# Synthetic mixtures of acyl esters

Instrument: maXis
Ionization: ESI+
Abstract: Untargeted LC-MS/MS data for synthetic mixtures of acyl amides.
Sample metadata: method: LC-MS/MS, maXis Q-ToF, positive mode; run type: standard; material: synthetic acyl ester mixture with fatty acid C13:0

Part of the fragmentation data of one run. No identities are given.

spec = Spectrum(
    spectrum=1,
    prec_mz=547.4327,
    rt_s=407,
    mz_array=np.array([335.2189, 335.2580, 435.3459, 505.3853, 506.3907, 507.3939, 545.4030, 547.4332]),
    intensity_array=np.array([1, 1, 1, 12, 3, 1, 4, 100])
)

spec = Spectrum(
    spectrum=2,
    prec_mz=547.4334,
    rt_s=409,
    mz_array=np.array([167.0845, 197.0760, 203.1742, 241.2162, 265.0988, 269.2301, 287.2341, 293.1673, 321.2453, 335.2511, 351.2536, 449.3580, 488.4109, 503.4043, 505.3881, 527.4451, 545.4033, 547.4319]),
    intensity_array=np.array([5, 4, 4, 5, 3, 3, 3, 5, 3, 4, 4, 5, 4, 4, 6, 4, 50, 100])
)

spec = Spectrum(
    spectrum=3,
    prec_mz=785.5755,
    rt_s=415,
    mz_array=np.array([241.2175, 242.2193, 783.5524, 785.5744]),
    intensity_array=np.array([1, 1, 1, 100])
)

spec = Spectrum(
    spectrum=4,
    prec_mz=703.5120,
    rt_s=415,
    mz_array=np.array([195.1006, 197.0780, 241.2155, 305.2413, 339.2682, 357.2790, 377.2690, 399.3279, 471.3501, 533.3893, 617.4042, 671.3786, 699.5475, 700.4166, 700.5414, 701.4326, 701.5339, 703.5120]),
    intensity_array=np.array([1, 1, 1, 1, 1, 1, 1, 1, 1, 1, 1, 1, 1, 1, 9, 1, 2, 100])
)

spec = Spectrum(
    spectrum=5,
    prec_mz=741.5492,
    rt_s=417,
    mz_array=np.array([241.2158, 741.5487]),
    intensity_array=np.array([1, 100])
)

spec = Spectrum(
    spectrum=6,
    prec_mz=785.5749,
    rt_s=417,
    mz_array=np.array([241.2163, 242.2182, 783.5549, 785.5748]),
    intensity_array=np.array([2, 1, 1, 100])
)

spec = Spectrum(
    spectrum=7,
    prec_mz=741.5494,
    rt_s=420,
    mz_array=np.array([242.2203, 741.5494]),
    intensity_array=np.array([1, 100])
)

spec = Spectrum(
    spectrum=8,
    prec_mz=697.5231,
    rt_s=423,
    mz_array=np.array([697.5231]),
    intensity_array=np.array([100])
)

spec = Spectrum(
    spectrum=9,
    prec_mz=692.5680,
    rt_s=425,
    mz_array=np.array([195.0947, 197.0830, 213.1834, 241.2178, 242.2202, 357.1524, 479.3368, 689.4881, 689.5285, 690.4728, 690.6079]),
    intensity_array=np.array([4, 6, 5, 100, 30, 6, 12, 11, 11, 5, 4])
)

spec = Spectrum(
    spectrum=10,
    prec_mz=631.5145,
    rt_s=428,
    mz_array=np.array([241.2169, 242.2188, 398.3402, 629.3744, 629.4758]),
    intensity_array=np.array([100, 12, 4, 5, 4])
)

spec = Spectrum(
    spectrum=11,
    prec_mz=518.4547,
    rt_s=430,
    mz_array=np.array([147.0636, 156.1387, 184.1713, 224.2023, 226.2163, 239.0907, 262.2135, 281.0491, 282.2784, 299.0637, 304.2609, 305.2631, 308.2942, 459.3351, 515.4072, 516.3605, 516.4406, 518.4542]),
    intensity_array=np.array([2, 3, 3, 3, 3, 2, 3, 3, 2, 5, 5, 3, 17, 3, 8, 2, 12, 100])
)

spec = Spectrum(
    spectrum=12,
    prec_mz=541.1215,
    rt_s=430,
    mz_array=np.array([177.0906, 179.0691, 181.0807, 209.0794, 297.3005, 301.0596, 313.3205, 314.3230, 330.2792, 342.2950, 538.4550, 539.2814, 541.1210]),
    intensity_array=np.array([5, 9, 6, 9, 6, 7, 12, 15, 28, 9, 7, 8, 100])
)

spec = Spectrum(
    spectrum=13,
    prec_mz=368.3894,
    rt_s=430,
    mz_array=np.array([284.2977, 368.3885]),
    intensity_array=np.array([11, 100])
)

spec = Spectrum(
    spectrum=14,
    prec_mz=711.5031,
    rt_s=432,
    mz_array=np.array([163.1518, 241.2167, 249.1486, 271.1167, 349.2209, 708.4983, 709.5209, 711.5041]),
    intensity_array=np.array([2, 4, 2, 2, 1, 6, 7, 100])
)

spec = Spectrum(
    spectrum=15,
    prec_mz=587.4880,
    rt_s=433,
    mz_array=np.array([239.1243, 241.2193, 321.2362, 362.1894, 404.3109, 418.2514, 419.2600, 474.3177, 475.3166, 530.3781, 531.3919, 585.4442]),
    intensity_array=np.array([13, 100, 12, 16, 16, 47, 26, 73, 26, 48, 15, 27])
)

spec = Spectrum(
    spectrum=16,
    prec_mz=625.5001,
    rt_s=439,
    mz_array=np.array([393.9714, 413.9772, 475.9976, 477.9877, 540.0035, 558.0155, 622.0305, 623.0342, 625.5020]),
    intensity_array=np.array([2, 3, 2, 3, 4, 2, 39, 12, 100])
)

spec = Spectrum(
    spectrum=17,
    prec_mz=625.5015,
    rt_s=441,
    mz_array=np.array([321.2401, 393.9672, 409.2965, 415.9701, 475.9946, 477.9879, 540.0082, 558.0141, 622.0279, 623.0325, 623.4871, 625.5010]),
    intensity_array=np.array([5, 6, 4, 4, 4, 6, 17, 4, 100, 33, 14, 99])
)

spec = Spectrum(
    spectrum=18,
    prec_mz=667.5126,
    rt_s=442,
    mz_array=np.array([239.1223, 241.2131, 359.0316, 372.2950, 397.2574, 451.3008, 453.3190, 454.3298, 455.3211, 664.4683, 665.4376, 665.4979, 667.5113]),
    intensity_array=np.array([2, 2, 2, 3, 3, 2, 20, 5, 2, 6, 2, 3, 100])
)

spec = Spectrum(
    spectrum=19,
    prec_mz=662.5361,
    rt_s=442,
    mz_array=np.array([289.2178, 371.2951, 372.2975, 453.3157, 659.4941]),
    intensity_array=np.array([16, 100, 31, 49, 14])
)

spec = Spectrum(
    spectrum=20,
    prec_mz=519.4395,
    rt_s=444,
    mz_array=np.array([237.1839, 245.2268, 265.2524, 282.2810, 283.2840, 296.2938, 304.2607, 305.2457, 306.2409, 517.3705, 519.4420]),
    intensity_array=np.array([2, 2, 2, 7, 2, 2, 9, 7, 2, 50, 100])
)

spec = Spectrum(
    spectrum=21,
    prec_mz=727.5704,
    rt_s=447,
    mz_array=np.array([179.0668, 181.0830, 325.2076, 355.2657, 685.4382, 725.5569, 727.5684]),
    intensity_array=np.array([1, 1, 1, 3, 1, 11, 100])
)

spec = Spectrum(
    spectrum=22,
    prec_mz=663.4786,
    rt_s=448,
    mz_array=np.array([151.1484, 241.2216, 307.1885, 308.1888, 335.2199, 351.2493, 381.3881, 383.4019, 421.2547, 449.2865, 465.3158, 493.3530, 494.3627, 661.4603, 661.5051, 663.4738]),
    intensity_array=np.array([3, 3, 12, 3, 8, 3, 6, 4, 3, 13, 8, 6, 3, 7, 7, 100])
)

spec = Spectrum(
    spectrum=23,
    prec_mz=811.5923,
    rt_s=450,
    mz_array=np.array([597.3930, 598.4047, 809.5692, 811.5933]),
    intensity_array=np.array([23, 14, 9, 100])
)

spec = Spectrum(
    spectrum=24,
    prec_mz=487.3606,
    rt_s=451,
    mz_array=np.array([181.0845, 487.3611]),
    intensity_array=np.array([2, 100])
)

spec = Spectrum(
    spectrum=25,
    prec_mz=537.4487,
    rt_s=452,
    mz_array=np.array([237.2208, 249.1071, 254.2514, 268.2664, 286.2737, 310.3099, 311.3134, 314.3054, 324.3265, 325.3333, 328.3213, 329.3232, 338.3410, 342.3361, 343.3401, 534.3564, 535.3212, 537.4506]),
    intensity_array=np.array([1, 1, 1, 1, 1, 3, 1, 1, 9, 1, 4, 1, 1, 11, 3, 1, 1, 100])
)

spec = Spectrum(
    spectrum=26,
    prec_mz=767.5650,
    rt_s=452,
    mz_array=np.array([553.3700, 554.3754, 555.3733, 767.5630]),
    intensity_array=np.array([40, 11, 2, 100])
)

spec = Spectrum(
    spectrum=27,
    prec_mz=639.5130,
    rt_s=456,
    mz_array=np.array([307.1546, 423.3037, 637.5006, 639.5181]),
    intensity_array=np.array([1, 2, 7, 100])
)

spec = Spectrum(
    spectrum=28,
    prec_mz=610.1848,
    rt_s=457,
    mz_array=np.array([149.0443, 167.0557, 221.0845, 239.0948, 240.0968, 266.9992, 281.0516, 285.0093, 286.0102, 299.0620, 300.0634, 344.9782, 355.0702, 356.0705, 357.0683, 400.9852, 415.0377, 418.9975]),
    intensity_array=np.array([14, 13, 19, 37, 9, 10, 11, 38, 7, 40, 8, 8, 100, 33, 19, 9, 10, 12])
)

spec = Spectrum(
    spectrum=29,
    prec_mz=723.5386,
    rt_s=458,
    mz_array=np.array([163.0720, 223.0932, 253.1461, 367.1698, 397.3120, 398.3175, 411.3253, 425.2197, 455.3120, 456.3206, 469.3411, 470.3344, 509.3450, 511.3640, 512.3678, 607.3898, 721.5045, 723.5377]),
    intensity_array=np.array([17, 16, 16, 17, 42, 16, 21, 19, 97, 48, 23, 19, 75, 38, 16, 23, 100, 93])
)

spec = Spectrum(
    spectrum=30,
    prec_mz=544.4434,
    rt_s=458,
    mz_array=np.array([195.0973, 197.0775, 207.1059, 209.1152, 223.0983, 283.1167, 295.1530, 303.2304, 330.2736, 331.2680, 332.2652, 345.2793, 544.4458]),
    intensity_array=np.array([15, 16, 12, 16, 15, 20, 12, 31, 17, 14, 14, 13, 100])
)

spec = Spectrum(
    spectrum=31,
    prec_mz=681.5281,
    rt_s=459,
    mz_array=np.array([307.1932, 321.2032, 464.3042, 465.3192, 466.3203, 467.3339, 678.4987, 679.5102, 681.5199]),
    intensity_array=np.array([4, 4, 5, 46, 14, 9, 44, 100, 31])
)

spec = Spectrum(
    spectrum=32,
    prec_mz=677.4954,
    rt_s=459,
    mz_array=np.array([293.1733, 307.1891, 308.1864, 321.2028, 322.2116, 349.2342, 351.2534, 379.2799, 393.2964, 463.3030, 464.3019, 465.3192, 466.3250, 467.3302, 507.3616, 508.3716, 521.3816, 677.4965]),
    intensity_array=np.array([2, 14, 2, 11, 2, 3, 2, 2, 4, 17, 4, 32, 8, 2, 4, 3, 5, 100])
)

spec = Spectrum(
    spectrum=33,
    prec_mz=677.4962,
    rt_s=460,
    mz_array=np.array([251.1264, 293.1710, 307.1870, 308.1947, 321.2044, 349.2354, 350.2471, 351.2486, 393.2964, 463.3062, 464.3057, 465.3185, 466.3223, 507.3718, 508.3635, 521.3795, 675.5141, 677.4959]),
    intensity_array=np.array([2, 3, 12, 3, 5, 9, 3, 3, 4, 17, 6, 41, 9, 6, 3, 3, 3, 100])
)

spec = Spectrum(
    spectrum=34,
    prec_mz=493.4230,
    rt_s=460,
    mz_array=np.array([155.1165, 179.0666, 223.0935, 235.1294, 282.2720, 433.2476, 490.4196, 491.3143, 491.4095, 493.4239]),
    intensity_array=np.array([7, 6, 5, 6, 6, 6, 5, 9, 68, 100])
)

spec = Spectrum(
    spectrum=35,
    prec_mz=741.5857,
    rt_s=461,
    mz_array=np.array([181.0833, 195.0979, 253.1072, 525.3765, 738.5057, 739.5727, 739.6905, 741.5850]),
    intensity_array=np.array([1, 1, 1, 1, 1, 6, 1, 100])
)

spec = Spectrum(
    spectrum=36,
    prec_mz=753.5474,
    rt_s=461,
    mz_array=np.array([539.3565, 540.3610, 541.3629, 751.5203, 753.5496]),
    intensity_array=np.array([38, 13, 3, 5, 100])
)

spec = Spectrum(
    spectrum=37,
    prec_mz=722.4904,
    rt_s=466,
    mz_array=np.array([439.2047, 440.2055, 495.2654, 496.2707, 497.2709, 551.3292, 552.3329, 553.3361, 607.3903, 608.3921, 609.4085, 663.4553, 664.4583, 665.4673, 685.4375]),
    intensity_array=np.array([18, 5, 85, 26, 4, 100, 37, 6, 75, 36, 6, 64, 31, 6, 14])
)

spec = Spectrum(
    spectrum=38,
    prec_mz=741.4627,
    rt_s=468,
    mz_array=np.array([439.2022, 440.2037, 495.2669, 496.2661, 497.2779, 551.3286, 552.3318, 553.3339, 607.3907, 608.3937, 609.3998, 663.4568, 664.4565, 665.4539, 739.5697]),
    intensity_array=np.array([12, 7, 89, 28, 5, 100, 39, 10, 79, 33, 12, 42, 28, 6, 26])
)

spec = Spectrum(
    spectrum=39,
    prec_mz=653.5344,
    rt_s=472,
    mz_array=np.array([437.3214, 650.4507, 651.4596, 651.5180, 653.5323]),
    intensity_array=np.array([3, 6, 5, 33, 100])
)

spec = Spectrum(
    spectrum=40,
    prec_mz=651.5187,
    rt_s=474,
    mz_array=np.array([437.3217, 438.3345, 649.4512, 651.5178]),
    intensity_array=np.array([3, 1, 10, 100])
)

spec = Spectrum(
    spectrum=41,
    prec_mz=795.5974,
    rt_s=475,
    mz_array=np.array([581.4039, 582.4072, 795.5972]),
    intensity_array=np.array([34, 11, 100])
)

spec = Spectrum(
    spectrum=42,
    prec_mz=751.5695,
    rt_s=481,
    mz_array=np.array([269.2442, 537.3765, 538.3792, 539.3873, 751.5686]),
    intensity_array=np.array([2, 41, 13, 3, 100])
)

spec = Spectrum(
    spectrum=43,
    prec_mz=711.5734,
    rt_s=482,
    mz_array=np.array([237.1106, 495.3619, 708.4891, 709.4700, 709.5598, 711.5745]),
    intensity_array=np.array([1, 1, 1, 1, 5, 100])
)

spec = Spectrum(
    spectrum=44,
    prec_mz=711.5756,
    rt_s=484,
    mz_array=np.array([708.4916, 709.5604, 711.5744]),
    intensity_array=np.array([4, 86, 100])
)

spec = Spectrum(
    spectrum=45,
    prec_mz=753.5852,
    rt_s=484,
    mz_array=np.array([537.3765, 751.5339, 753.5846]),
    intensity_array=np.array([6, 12, 100])
)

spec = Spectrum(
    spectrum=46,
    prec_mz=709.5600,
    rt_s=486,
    mz_array=np.array([493.3515, 494.3535, 706.5293, 707.5392, 709.5591]),
    intensity_array=np.array([1, 1, 1, 3, 100])
)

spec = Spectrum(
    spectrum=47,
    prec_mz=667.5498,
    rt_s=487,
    mz_array=np.array([451.3409, 664.4730, 665.4153, 665.5316, 667.5490]),
    intensity_array=np.array([1, 1, 1, 3, 100])
)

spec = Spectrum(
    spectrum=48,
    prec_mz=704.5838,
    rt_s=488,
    mz_array=np.array([251.1279, 253.1073, 269.2467, 307.1877, 308.1888, 321.2032, 377.2637, 413.3443, 491.3346, 492.3363, 493.3489, 494.3382, 535.3920, 536.4031, 701.5842, 702.5559]),
    intensity_array=np.array([27, 18, 66, 62, 19, 18, 52, 39, 100, 31, 93, 21, 45, 25, 20, 23])
)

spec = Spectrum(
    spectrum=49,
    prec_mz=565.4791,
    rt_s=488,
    mz_array=np.array([350.3426, 351.3474, 352.3582, 353.3606, 565.4813]),
    intensity_array=np.array([65, 18, 100, 23, 9])
)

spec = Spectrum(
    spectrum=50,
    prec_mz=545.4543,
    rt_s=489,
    mz_array=np.array([161.1303, 179.1802, 189.1628, 207.1752, 209.0751, 245.2260, 263.2357, 310.2592, 310.3095, 311.3131, 331.2621, 332.2923, 333.2995, 543.3887, 545.4497]),
    intensity_array=np.array([12, 13, 13, 7, 8, 8, 27, 7, 69, 20, 19, 44, 16, 11, 100])
)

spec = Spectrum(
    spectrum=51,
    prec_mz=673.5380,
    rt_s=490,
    mz_array=np.array([195.1021, 197.0766, 223.0633, 237.1093, 267.1202, 459.3444, 517.4192, 518.4308, 627.5279, 670.5581, 671.3989, 671.5206, 671.5959, 673.5396]),
    intensity_array=np.array([8, 5, 11, 7, 5, 19, 26, 7, 7, 8, 6, 8, 6, 100])
)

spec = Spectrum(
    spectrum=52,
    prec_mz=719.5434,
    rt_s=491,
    mz_array=np.array([209.0804, 241.2165, 251.1255, 265.1397, 391.2246, 391.2862, 433.3106, 434.3392, 491.4046, 505.3498, 506.3566, 591.4667, 605.4763, 606.4782, 717.3760, 717.4497, 717.5313, 719.5424]),
    intensity_array=np.array([4, 4, 4, 6, 3, 3, 3, 2, 8, 11, 5, 3, 12, 3, 3, 3, 7, 100])
)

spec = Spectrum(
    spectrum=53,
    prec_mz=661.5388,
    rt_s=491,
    mz_array=np.array([269.2477, 321.2431, 449.3228, 451.3375, 461.3644, 475.3756, 659.5256, 661.5369]),
    intensity_array=np.array([15, 15, 7, 4, 9, 5, 100, 33])
)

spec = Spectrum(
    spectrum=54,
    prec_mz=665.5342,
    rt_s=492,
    mz_array=np.array([451.3393, 663.4660, 665.5338]),
    intensity_array=np.array([1, 3, 100])
)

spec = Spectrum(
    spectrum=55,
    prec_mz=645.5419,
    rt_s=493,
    mz_array=np.array([181.0845, 267.1267, 321.2401, 322.2433, 323.2571, 603.4910, 645.5441]),
    intensity_array=np.array([3, 4, 63, 13, 5, 3, 100])
)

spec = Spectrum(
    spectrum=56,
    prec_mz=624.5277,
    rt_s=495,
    mz_array=np.array([247.2444, 622.0264, 624.5295]),
    intensity_array=np.array([11, 91, 100])
)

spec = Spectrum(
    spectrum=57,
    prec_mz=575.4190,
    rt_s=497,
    mz_array=np.array([360.3263, 575.4150]),
    intensity_array=np.array([6, 100])
)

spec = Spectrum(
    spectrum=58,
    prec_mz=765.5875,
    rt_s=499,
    mz_array=np.array([412.3313, 551.3934, 552.3968, 553.4000, 762.6017, 763.5633, 765.5876]),
    intensity_array=np.array([4, 33, 18, 8, 6, 4, 100])
)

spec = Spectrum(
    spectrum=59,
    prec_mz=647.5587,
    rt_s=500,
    mz_array=np.array([321.2434, 329.1544, 419.3186, 420.3082, 432.3465, 583.4650, 645.4210, 645.5353]),
    intensity_array=np.array([8, 6, 7, 5, 4, 5, 5, 100])
)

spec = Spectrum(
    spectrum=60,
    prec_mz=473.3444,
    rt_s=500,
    mz_array=np.array([471.2108, 471.2842, 471.3316, 473.3467]),
    intensity_array=np.array([4, 5, 9, 100])
)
